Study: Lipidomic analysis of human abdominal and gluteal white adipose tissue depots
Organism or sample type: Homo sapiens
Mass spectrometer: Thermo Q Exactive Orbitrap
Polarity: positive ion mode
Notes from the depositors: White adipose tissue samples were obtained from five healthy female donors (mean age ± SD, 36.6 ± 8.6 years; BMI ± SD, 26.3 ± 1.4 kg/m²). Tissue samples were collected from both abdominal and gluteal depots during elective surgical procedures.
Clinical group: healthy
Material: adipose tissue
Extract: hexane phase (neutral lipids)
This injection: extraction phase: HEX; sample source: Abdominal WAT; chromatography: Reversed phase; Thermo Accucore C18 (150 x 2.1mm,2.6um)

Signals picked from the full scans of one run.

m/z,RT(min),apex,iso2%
753.4873,13.50,2.6e5,-
666.5677,13.50,2.3e5,-
529.4622,13.50,2.0e5,-
1007.7895,13.50,1.8e5,-
671.5226,13.50,1.7e5,-
493.3510,13.50,1.6e5,-
753.6437,13.50,1.4e5,-
779.6593,13.50,1.2e5,-
575.5035,13.50,8.9e4,-
550.4174,13.50,8.4e4,-
257.0998,13.50,8.1e4,-
319.2847,13.50,7.5e4,-
375.3221,13.50,7.4e4,-
537.3564,13.50,7.1e4,-
298.2461,13.50,6.3e4,-
407.2841,13.55,1.4e5,-
756.6373,13.55,1.3e5,-
429.2609,13.55,9.2e4,-
266.1732,13.55,9.0e4,-
647.3845,13.55,7.2e4,-
905.8365,13.59,1.4e5,-
601.5219,13.59,9.2e4,-
628.4994,13.59,7.5e4,-
340.3941,13.59,7.5e4,-
586.5416,13.64,9.2e5,-
607.4710,13.64,3.1e5,-
659.4802,13.64,2.8e5,-
551.5040,13.64,1.3e5,-
717.5643,13.64,8.9e4,-
333.3003,13.64,8.1e4,-
811.6439,13.68,1.5e5,-
392.2652,13.68,1.1e5,-
698.5933,13.68,1.0e5,-
252.9974,13.68,8.3e4,-
860.5966,13.68,7.9e4,-
996.3109,13.73,2.7e5,-
785.6276,13.73,2.2e5,-
936.8236,13.73,2.2e5,-
464.3746,13.73,1.2e5,-
433.3321,13.73,1.0e5,-
